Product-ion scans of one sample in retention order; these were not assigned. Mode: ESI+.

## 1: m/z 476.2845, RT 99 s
109.130:4 113.142:5 123.084:5 142.961:4 149.087:3 157.137:5 169.093:6 179.187:5 181.008:5 185.217:6 255.162:5 287.010:4 303.189:4 313.202:4 317.084:4 319.124:5 343.168:6 344.898:6 346.275:17 373.190:5 381.337:6 383.308:5 385.398:5 387.447:8 395.306:4 399.175:9 413.198:14 414.219:3 420.312:6 421.999:4 431.149:16 432.026:8 433.195:7 441.071:14 458.206:34 459.139:100

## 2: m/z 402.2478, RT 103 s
123.128:9 137.017:7 138.148:7 171.203:11 183.180:32 197.193:7 207.137:7 249.244:7 255.119:9 271.175:23 283.148:24 299.154:12 305.205:7 306.150:9 307.114:8 314.157:7 321.024:7 323.279:6 329.087:35 329.711:14 331.001:8 340.117:16 342.018:7 343.054:24 344.018:7 345.322:13 347.417:10 357.313:14 358.138:6 358.947:6 361.304:11 366.419:8 375.363:13 385.128:57 386.269:100 387.219:8

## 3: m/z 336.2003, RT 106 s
83.070:4 101.077:11 111.098:23 113.094:7 123.131:14 125.062:12 143.082:19 147.127:5 153.119:9 169.199:4 172.981:6 177.014:6 178.092:11 180.171:20 191.222:5 208.256:8 217.070:5 218.986:5 221.167:7 223.184:27 224.198:6 224.954:6 239.068:19 243.199:8 244.877:7 248.085:19 261.149:6 276.987:5 290.237:5 293.280:9 300.223:29 307.026:5 310.885:25 318.236:100 319.239:74 334.253:6

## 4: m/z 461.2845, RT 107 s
113.044:22 124.111:18 125.166:21 141.121:57 165.108:25 183.233:18 239.145:18 255.207:41 269.145:22 271.284:21 273.090:33 291.356:17 303.123:46 318.231:19 318.908:21 321.317:21 329.337:24 331.181:71 340.360:19 341.266:27 341.934:18 357.202:22 364.744:35 369.299:22 373.298:40 398.082:53 399.174:23 401.374:21 403.189:64 405.260:19 416.376:70 417.220:41 418.284:25 432.313:18 443.261:83 444.073:100

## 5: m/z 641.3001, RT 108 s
152.962:6 165.137:13 189.051:5 208.940:10 233.267:9 267.268:73 293.016:8 324.099:5 340.020:26 341.657:6 342.414:8 379.376:5 385.022:8 412.154:5 413.294:13 437.232:8 441.382:7 450.216:5 467.249:11 508.138:8 511.270:24 527.360:11 539.782:7 561.174:6 575.947:23 579.140:8 584.059:6 595.340:11 597.158:9 599.328:8 606.719:8 609.472:6 614.220:5 622.933:61 624.337:100 632.090:7

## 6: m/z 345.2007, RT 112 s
99.082:6 109.092:8 113.130:9 115.153:5 121.126:3 123.088:2 137.098:2 151.145:10 152.090:6 154.198:3 157.018:8 183.130:12 201.236:12 203.029:5 211.124:3 216.088:4 219.111:3 237.169:2 246.058:2 249.236:5 255.168:2 269.294:12 272.249:2 283.164:37 295.128:8 300.236:2 301.204:24 311.147:12 328.061:17 329.211:100 331.245:2

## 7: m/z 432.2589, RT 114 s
85.069:12 105.071:23 114.124:12 123.095:12 127.126:26 141.141:43 157.181:17 166.186:12 171.188:13 263.081:23 272.962:15 275.123:28 277.323:12 289.272:42 303.338:27 307.263:18 311.135:18 313.391:14 317.046:12 319.056:27 319.973:14 321.111:29 322.918:46 330.144:21 370.245:33 371.868:19 372.865:43 375.347:19 382.401:22 386.317:14 387.344:28 389.252:66 398.437:27 404.782:16 415.321:100 416.277:85

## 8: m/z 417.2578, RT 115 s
122.906:11 126.130:7 139.067:8 181.045:5 193.065:5 211.110:6 213.142:13 247.231:8 255.201:11 256.076:5 263.072:5 269.213:5 279.252:9 287.235:9 298.825:9 306.134:7 308.167:6 309.885:7 313.240:5 319.194:12 329.222:19 331.257:8 332.322:6 333.188:8 343.234:15 351.341:5 354.278:6 357.005:29 361.444:16 366.103:5 372.113:9 377.104:10 381.461:13 382.122:10 399.219:100 400.191:57

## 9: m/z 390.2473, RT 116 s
96.999:15 99.053:18 101.037:11 111.091:10 113.086:7 123.063:8 125.133:7 131.029:6 157.153:10 167.076:17 169.009:14 171.077:6 187.204:6 195.123:6 202.221:6 211.124:6 215.079:6 227.143:6 246.017:5 260.181:35 271.042:9 274.091:7 283.313:6 285.095:6 289.260:8 304.347:5 309.052:18 313.295:16 316.353:12 327.244:22 330.221:14 332.327:10 345.144:29 355.135:31 372.334:16 373.223:100

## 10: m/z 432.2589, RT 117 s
97.126:6 99.010:6 109.139:4 111.122:5 113.034:5 123.096:10 125.065:3 127.074:5 153.155:4 157.140:4 170.993:4 211.132:3 224.004:2 226.997:4 285.170:6 302.350:3 321.010:4 327.249:3 341.360:8 344.294:4 345.020:6 353.255:3 355.221:4 357.356:4 362.941:3 369.256:14 372.322:6 373.055:3 381.368:4 387.321:19 387.963:2 388.929:3 396.173:3 397.213:11 414.112:11 415.281:100

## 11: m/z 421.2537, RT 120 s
99.100:7 110.945:7 123.103:17 139.151:13 155.031:24 157.163:13 163.096:12 198.963:15 221.947:7 267.015:19 277.096:12 291.329:22 293.952:15 295.318:8 305.253:7 309.227:34 311.038:12 317.134:9 323.110:17 333.338:12 337.770:7 340.017:7 343.280:14 346.875:14 358.145:17 359.073:10 360.932:42 363.088:22 374.340:9 376.335:88 377.070:38 385.272:8 386.158:12 393.243:10 403.149:100 404.215:68

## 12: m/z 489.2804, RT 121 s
161.086:27 165.136:21 209.200:16 225.049:13 261.289:13 304.913:15 314.314:18 329.351:16 341.309:30 342.264:30 342.993:19 349.107:19 358.999:25 369.048:30 371.116:13 375.201:25 385.111:35 391.008:15 392.342:18 401.126:49 409.651:17 412.389:17 426.266:20 431.129:44 433.467:21 442.418:32 444.420:48 445.987:16 447.864:20 451.074:19 454.270:41 462.760:23 471.076:100 472.227:76 473.327:30 478.577:24

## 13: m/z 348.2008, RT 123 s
100.988:6 125.104:10 127.154:7 130.172:5 134.176:7 137.109:9 139.065:11 140.928:3 157.020:15 195.178:5 206.078:5 214.148:10 217.123:6 218.273:5 220.866:5 222.241:4 248.798:9 270.923:5 273.306:8 277.200:4 285.305:32 287.172:6 290.057:7 295.149:11 297.121:11 303.136:14 304.119:14 312.345:13 313.268:6 318.242:4 320.176:18 321.119:14 325.103:5 329.400:8 330.378:39 331.202:100

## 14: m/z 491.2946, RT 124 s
132.922:4 157.181:6 171.167:6 181.026:6 184.005:11 215.940:5 250.078:6 251.107:5 259.254:11 317.069:4 346.847:6 348.314:6 349.222:5 358.978:14 361.257:7 363.315:14 374.840:6 377.347:12 385.236:12 386.188:7 410.455:9 417.131:12 418.100:5 427.407:7 428.095:7 430.355:4 431.339:19 432.819:16 437.120:5 446.224:16 448.910:5 456.447:5 457.203:4 463.122:12 473.112:100 474.249:44

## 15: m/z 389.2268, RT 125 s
87.949:9 120.091:10 130.996:11 151.167:11 169.152:14 177.150:11 198.057:10 200.106:7 204.189:8 217.272:10 231.049:11 236.276:19 242.220:7 243.125:9 249.180:8 256.959:12 268.286:15 269.255:15 271.329:7 276.160:7 279.131:21 283.185:10 287.251:20 297.311:19 301.131:18 304.992:7 309.826:14 314.843:17 326.211:13 327.131:32 329.066:7 343.383:15 344.271:34 353.030:24 371.066:68 372.189:100

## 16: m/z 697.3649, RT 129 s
153.172:4 184.239:4 184.853:4 293.271:8 305.375:7 321.343:6 323.397:73 325.172:5 340.121:24 361.043:4 369.414:4 405.337:3 409.244:8 449.383:3 469.537:5 475.377:4 481.778:5 483.301:7 527.269:5 531.419:6 567.522:6 577.334:5 591.586:5 595.451:4 598.749:6 604.520:5 612.393:3 637.337:7 637.963:4 638.828:3 653.369:5 654.282:6 662.559:7 666.931:3 679.245:25 680.338:100

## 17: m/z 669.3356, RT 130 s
211.098:3 220.993:3 267.104:6 295.237:73 298.930:4 311.358:9 339.981:34 365.312:16 368.435:4 411.343:5 440.744:7 465.032:4 481.982:3 489.125:3 495.395:7 506.433:4 509.854:6 520.822:3 523.483:4 531.583:3 537.312:3 539.463:10 555.444:5 579.646:8 581.169:5 587.166:9 595.463:3 609.400:14 611.404:17 618.562:6 625.235:8 634.113:4 647.315:10 650.580:12 651.673:40 652.364:100

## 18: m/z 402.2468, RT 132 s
97.097:7 99.113:10 100.094:3 107.105:4 111.122:7 113.142:6 121.145:3 131.044:6 137.085:10 141.167:3 143.190:4 147.032:4 157.091:7 248.275:4 256.305:5 259.100:8 261.090:9 272.179:9 272.980:3 283.290:9 289.192:4 297.337:4 299.097:9 311.298:6 317.013:8 325.148:6 339.228:32 342.273:5 349.223:7 355.144:8 356.261:7 357.370:90 367.265:22 372.282:7 384.272:40 385.267:100

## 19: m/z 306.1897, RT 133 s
97.114:14 110.128:7 113.102:7 115.082:9 123.108:16 143.140:5 153.028:4 157.205:4 163.011:6 169.155:7 171.177:5 173.170:8 177.165:5 185.133:6 186.237:9 187.199:4 201.087:9 203.156:6 213.254:9 225.157:5 231.151:9 233.141:8 235.026:10 243.156:21 246.082:8 253.119:11 255.112:9 260.129:6 261.140:17 265.172:5 266.008:5 270.025:12 271.183:33 274.085:5 288.305:39 289.212:100

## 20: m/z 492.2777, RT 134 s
157.089:6 179.104:6 205.000:8 224.218:6 233.992:5 236.171:5 244.195:6 265.200:7 267.234:6 271.174:10 274.288:10 317.083:10 327.273:10 333.101:7 350.176:8 351.989:5 363.264:27 373.204:7 377.358:6 391.179:5 393.204:6 394.426:6 395.268:13 397.356:9 399.194:5 406.774:15 412.255:8 430.370:13 432.292:9 433.252:25 448.395:22 449.117:24 457.004:5 475.370:100 476.302:36 480.290:5

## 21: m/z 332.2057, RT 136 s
111.096:5 115.155:6 123.131:4 127.137:5 141.050:4 151.133:2 157.077:4 158.920:3 169.122:17 181.129:3 202.076:2 205.176:7 213.113:9 217.857:4 227.244:5 237.196:2 254.194:3 255.266:12 269.260:32 271.331:3 272.787:7 274.051:3 279.020:3 287.101:25 290.926:7 297.183:14 314.337:40 315.174:100 316.155:6

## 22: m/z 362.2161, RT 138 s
101.130:6 113.093:15 123.156:11 131.149:3 139.032:5 157.053:19 163.010:3 170.985:4 181.219:3 187.238:5 203.139:7 219.157:3 227.255:4 232.205:15 262.273:3 263.077:4 264.773:11 269.239:4 275.283:2 281.154:4 287.260:11 290.202:3 295.156:3 299.244:20 302.200:14 309.197:4 311.186:4 317.037:15 317.947:6 326.267:4 327.190:9 342.289:4 344.184:25 345.097:100 345.706:11 346.873:4

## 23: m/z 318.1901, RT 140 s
83.043:7 95.063:4 99.072:17 101.107:8 109.098:10 113.087:18 115.095:10 123.162:4 125.051:10 127.133:7 130.869:2 137.165:4 151.183:3 153.049:3 155.094:3 157.078:22 165.172:3 167.088:3 183.156:8 209.124:3 227.065:3 228.271:3 241.260:5 243.098:3 244.117:2 251.294:3 255.275:8 256.900:7 258.035:4 261.158:6 273.191:13 273.892:5 276.910:2 283.216:7 301.244:100

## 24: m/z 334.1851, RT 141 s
97.135:32 101.051:28 109.086:20 111.111:4 113.050:9 115.096:19 121.079:8 127.114:11 141.091:10 141.886:3 149.115:17 153.169:9 157.182:19 165.008:5 167.138:11 169.173:16 171.130:32 181.125:3 183.104:6 204.039:25 225.038:4 229.152:8 235.098:12 243.120:11 253.132:8 259.245:16 260.254:8 271.257:22 275.037:5 283.250:3 289.036:21 292.335:8 293.139:6 298.028:16 299.281:13 317.254:100

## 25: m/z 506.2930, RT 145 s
123.166:19 125.153:5 131.115:10 137.053:10 157.154:12 163.033:6 169.125:7 202.244:6 253.285:6 283.250:8 289.701:9 296.272:6 299.207:5 332.766:20 345.116:6 376.251:21 386.373:8 409.360:7 418.256:5 425.298:6 436.072:5 441.183:5 443.153:17 446.745:11 449.417:9 454.531:6 459.111:6 460.351:7 461.302:29 471.443:21 472.324:6 476.171:9 477.407:5 479.022:6 488.015:16 489.221:100

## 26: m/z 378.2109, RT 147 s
95.110:26 97.032:62 99.098:77 101.107:46 109.121:18 111.122:31 115.113:37 123.159:72 124.065:14 127.094:13 129.169:15 139.119:21 141.007:50 142.139:14 151.123:13 157.125:39 159.099:17 168.118:14 190.196:15 197.105:16 203.198:24 231.184:13 248.169:85 251.232:13 275.069:16 293.238:16 297.213:27 301.221:13 315.058:46 318.137:29 333.346:20 335.062:22 343.167:26 360.252:100 361.236:63 363.312:26

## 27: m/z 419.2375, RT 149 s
97.074:12 99.097:5 123.080:5 171.159:5 190.184:8 193.191:6 196.990:10 205.138:6 208.162:6 211.184:5 228.244:9 243.084:11 247.146:11 271.172:12 275.121:21 293.262:24 297.272:11 327.261:7 328.204:14 338.189:9 342.288:6 345.225:11 356.346:17 358.993:27 360.852:12 363.161:9 372.287:7 373.341:5 374.145:13 374.902:8 384.172:13 389.103:12 390.219:6 401.108:100 402.170:59 409.920:5

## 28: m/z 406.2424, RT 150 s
109.084:20 113.047:9 123.113:15 125.081:10 127.136:15 131.119:11 143.188:11 155.151:11 159.128:8 204.060:11 207.029:11 219.194:9 221.179:8 257.271:9 276.229:72 286.139:8 288.114:19 290.260:12 293.271:17 315.355:10 319.268:11 325.216:18 331.316:18 332.290:12 342.659:17 343.297:41 348.169:9 355.296:19 361.105:19 364.926:10 370.126:12 371.234:35 388.221:62 389.118:100 391.319:16 406.238:19

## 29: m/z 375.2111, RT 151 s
97.133:6 126.056:9 134.916:6 141.124:9 164.099:5 169.120:5 193.043:7 212.935:6 229.259:8 239.133:4 245.139:8 253.273:6 255.196:7 263.324:18 270.334:24 275.171:7 277.054:25 287.186:18 291.735:5 293.301:22 312.235:9 313.267:7 315.013:14 316.795:20 318.310:6 329.244:6 330.410:21 331.241:23 332.930:11 334.173:4 335.018:13 339.275:11 347.242:10 357.221:100 358.239:48 359.669:6

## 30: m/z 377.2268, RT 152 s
110.103:14 113.081:6 114.125:7 125.031:11 140.046:6 155.118:9 157.153:14 193.152:8 219.260:10 239.300:7 246.262:7 247.121:6 253.072:5 255.253:6 265.118:17 271.063:8 278.078:12 279.136:28 279.942:6 282.350:5 289.030:6 293.195:8 294.015:7 310.323:7 314.241:8 315.294:5 317.177:9 318.359:7 319.174:10 331.208:8 333.006:9 342.091:27 356.265:10 359.224:100 360.216:86 368.792:7

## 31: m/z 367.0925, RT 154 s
97.063:2 121.162:2 123.144:6 179.041:4 181.015:3 186.129:2 191.058:4 195.141:2 209.189:2 211.033:4 237.262:3 241.210:3 267.198:6 270.095:3 307.255:6 309.035:100 310.219:3 321.191:5 323.206:6 331.346:8 340.141:32 349.187:51 350.058:10

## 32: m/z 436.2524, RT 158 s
95.124:7 99.072:16 109.137:8 113.101:21 123.119:8 125.066:10 151.187:7 153.144:12 155.997:13 157.157:7 169.160:9 180.993:12 225.147:8 230.129:7 236.096:8 251.311:8 299.178:6 304.326:7 306.214:8 308.914:6 324.056:15 355.185:17 356.913:11 369.369:7 371.115:9 373.195:29 376.063:7 381.466:9 389.936:8 391.358:50 401.027:34 404.031:9 418.272:100 419.246:92 420.229:9 428.296:15

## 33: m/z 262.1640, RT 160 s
61.937:2 106.997:5 113.143:4 121.104:5 139.044:2 143.121:3 146.033:3 163.172:2 164.931:2 172.133:3 177.190:5 180.184:4 181.069:3 183.234:4 185.212:7 186.232:6 198.032:6 199.047:16 200.005:2 204.159:9 214.202:6 216.016:7 227.157:50 228.166:2 234.267:11 244.142:67 245.121:100

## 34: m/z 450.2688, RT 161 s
99.092:8 101.074:9 109.081:7 123.045:11 139.062:5 157.057:13 171.164:6 179.139:6 181.036:6 185.207:7 262.290:6 263.104:11 265.099:6 320.198:14 348.276:16 349.300:10 352.919:8 368.952:6 370.345:7 373.356:5 374.384:15 387.283:18 390.284:8 395.270:6 397.175:14 405.310:11 406.245:11 407.212:7 414.362:13 415.214:28 418.216:10 422.389:9 432.216:100 433.187:87 442.266:36 444.418:45

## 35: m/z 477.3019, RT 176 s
341.317:2 364.189:6 365.166:9 419.377:4 420.297:38 421.211:100 421.818:2 459.297:11 460.271:9 468.776:16

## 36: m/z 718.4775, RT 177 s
180.230:8 208.213:15 226.129:66 227.220:3 243.237:3 244.171:100 297.219:2 358.195:5 361.083:3 423.259:3 434.330:3 439.348:2 449.180:6 450.213:2 467.322:2 475.351:8 476.372:15 527.394:2 533.281:4 616.540:3 617.361:3 620.571:7 637.432:2 662.436:3 665.501:7 667.349:3 673.255:16 674.519:6 675.525:8 682.499:6 683.507:25 686.533:3 691.740:3 700.470:53 701.541:52 710.053:2

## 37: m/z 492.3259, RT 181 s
93.976:2 97.064:4 99.043:4 104.972:2 115.074:3 122.971:2 133.882:2 307.109:21 323.094:2 335.002:3 347.143:3 361.156:5 362.160:13 363.171:100 405.201:3 417.215:4 418.221:34 419.233:40 436.241:3 475.297:8

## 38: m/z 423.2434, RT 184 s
123.122:5 137.154:3 199.044:2 229.284:2 231.010:2 251.095:3 283.201:3 293.243:3 311.122:7 321.130:9 323.303:3 335.258:3 349.403:2 363.337:6 365.242:4 366.354:3 367.216:10 377.208:13 379.295:3 387.263:13 388.180:4 391.248:3 395.348:2 405.269:100 406.226:26 414.676:67 415.290:13

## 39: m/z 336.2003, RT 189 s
113.107:5 114.133:3 115.076:8 123.145:20 125.145:4 131.160:8 136.142:5 137.145:7 141.122:5 144.126:3 157.055:9 169.159:25 171.205:5 179.206:5 201.217:7 203.194:5 206.201:5 222.140:9 234.217:3 235.255:9 241.162:3 242.110:3 243.175:4 251.202:21 261.133:8 269.260:5 278.222:3 285.242:4 290.309:3 299.308:3 300.335:7 301.266:8 307.676:4 318.281:100 319.172:43 327.776:3

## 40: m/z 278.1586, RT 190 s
109.048:3 114.059:3 115.067:27 125.159:17 135.092:4 143.075:17 157.050:3 164.209:7 165.159:12 169.123:12 173.185:7 187.216:6 188.084:2 196.226:3 201.234:10 204.121:29 215.026:35 216.167:4 218.227:11 220.252:4 229.109:3 233.203:3 234.197:3 235.211:9 236.285:6 242.272:8 243.200:72 246.139:2 260.152:100 261.229:60 262.221:3

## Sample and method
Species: Homo sapiens
Instrument: LTQ Orbitrap Velos
Preparation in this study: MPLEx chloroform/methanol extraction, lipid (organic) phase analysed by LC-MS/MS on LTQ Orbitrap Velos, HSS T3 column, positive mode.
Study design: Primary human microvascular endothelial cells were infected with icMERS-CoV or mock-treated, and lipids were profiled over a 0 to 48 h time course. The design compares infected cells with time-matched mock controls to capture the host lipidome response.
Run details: material: primary human microvascular endothelial cells; extract: MPLEx chloroform phase (lipids); method: lipidomics, positive mode, HSS T3 column, LTQ Orbitrap Velos; time: 24 h; treatment: icMERS-CoV infection
Dataset: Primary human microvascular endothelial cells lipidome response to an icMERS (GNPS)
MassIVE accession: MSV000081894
